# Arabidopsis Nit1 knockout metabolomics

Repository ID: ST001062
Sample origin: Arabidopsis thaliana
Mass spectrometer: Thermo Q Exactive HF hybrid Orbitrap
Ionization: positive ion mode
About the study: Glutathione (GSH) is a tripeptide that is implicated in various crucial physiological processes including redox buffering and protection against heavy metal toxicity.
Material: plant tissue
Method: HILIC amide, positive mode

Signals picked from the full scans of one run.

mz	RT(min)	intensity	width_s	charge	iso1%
130.0500	1.96	2.4e6	9	-	-
146.0602	1.97	6.1e6	3	1	9
207.0767	1.97	5.3e6	3	1	11
183.0654	1.97	1.5e6	5	-	-
376.1006	1.97	1.5e6	3	1	18
205.1225	1.97	1.2e6	4	1	15
432.2595	1.99	1.6e6	8	1	27
302.1600	2.00	6.6e6	4	1	15
387.2017	2.00	6.4e6	7	1	23
425.1575	2.00	6.0e6	5	1	20
149.0962	2.00	2.6e6	5	-	-
409.1835	2.00	2.4e6	6	1	27
167.1068	2.00	1.9e6	7	1	13
107.0856	2.01	4.0e6	7	1	8
127.1231	2.01	1.5e6	3	-	-
165.1275	2.02	7.2e6	6	-	-
285.0971	2.02	5.4e6	4	1	14
189.1275	2.02	5.1e6	6	1	14
183.1381	2.02	4.1e6	6	1	12
180.0868	2.02	3.6e6	5	1	7
179.0738	2.02	3.4e6	4	1	8
147.1169	2.02	3.1e6	6	1	12
149.1326	2.02	3.0e6	4	1	12
161.0632	2.02	2.9e6	4	1	9
135.0805	2.02	2.6e6	3	1	9
123.0805	2.02	2.4e6	6	-	-
121.1013	2.02	2.2e6	5	1	10
145.0496	2.02	2.0e6	5	-	-
123.0442	2.02	1.6e6	5	-	-
105.0700	2.02	1.6e6	6	-	-
85.0285	2.02	1.3e6	4	-	-
352.1968	2.02	1.3e6	3	-	-
92.0370	2.02	1.2e6	4	-	-
205.0709	2.02	1.2e6	6	-	-
131.1624	2.02	2.8e6	1	-	-
409.1627	2.05	4.4e6	5	1	22
393.1887	2.05	2.2e6	4	1	21
101.0598	2.05	1.2e6	6	-	-
136.0618	2.05	4.2e6	2	-	-
280.1393	2.06	1.9e6	5	-	-
416.2645	2.06	1.9e6	5	1	24
155.1544	2.07	2.9e6	3	-	-
74.5225	2.07	1.6e6	4	-	-
86.0601	2.07	2.7e6	2	-	-
195.0622	2.09	2.6e6	3	-	-
438.0939	2.09	2.0e6	3	1	18
169.1224	2.09	1.8e6	3	-	-
103.9556	2.09	1.5e6	9	-	-
366.2126	2.10	7.1e6	6	1	19
376.1969	2.10	4.5e6	3	1	19
431.3926	2.10	3.9e6	4	1	30
86.0601	2.10	3.9e6	3	1	5
197.1174	2.10	3.8e6	3	1	14
187.1330	2.10	2.4e6	3	1	11
533.2420	2.10	1.8e6	5	1	23
250.0936	2.10	1.3e6	4	-	-
338.1811	2.10	1.2e6	5	1	17
782.5687	2.10	1.2e6	15	1	41
146.0812	2.10	4.0e6	4	1	7
268.1393	2.10	3.8e6	4	1	11
319.1502	2.10	3.3e6	4	1	18
780.5539	2.10	2.1e6	15	1	45
350.2177	2.10	1.9e6	4	1	21
158.0305	2.11	1.2e6	7	-	-
90.0551	2.13	1.3e6	9	-	-
110.9934	2.14	1.2e6	9	-	-
369.1184	2.15	9.3e6	9	1	20
173.0711	2.15	4.5e6	5	-	-
175.1483	2.15	2.4e6	6	1	14
345.1449	2.15	1.6e6	6	1	22
220.0818	2.16	2.0e6	3	1	11
102.0550	2.16	1.6e6	2	-	-
288.1444	2.17	9.2e6	4	1	13
418.2075	2.17	5.9e6	5	1	20
239.1280	2.17	3.1e6	5	1	14
91.0543	2.17	2.0e6	5	-	-
528.2809	2.17	1.7e6	9	1	25
309.0738	2.17	1.2e6	4	1	13
122.0965	2.18	1.3e6	34	1	14
182.1905	2.19	2.2e6	3	1	10
223.1331	2.22	4.4e6	6	1	15
147.0951	2.22	1.7e6	3	-	-
224.0767	2.23	1.0e7	24	-	-
127.0503	2.23	8.6e6	4	1	6
403.3614	2.23	4.1e6	5	1	24
184.0606	2.23	2.6e6	11	1	9
283.1196	2.23	2.4e6	8	1	12
121.0683	2.23	1.8e6	4	-	-
778.5387	2.23	1.8e6	19	1	47
362.1450	2.23	1.7e6	5	-	-
183.0654	2.23	1.4e6	6	-	-
402.2127	2.23	1.3e6	6	1	23
103.0577	2.23	1.0e7	4	1	5
316.2122	2.23	4.2e6	3	1	16
88.0758	2.23	3.9e6	27	-	-
758.5693	2.23	1.6e6	24	-	-
321.0772	2.23	1.3e6	4	1	14
116.1435	2.26	1.7e6	3	-	-
130.1592	2.27	6.8e6	7	1	10
328.0666	2.27	3.1e6	8	1	13
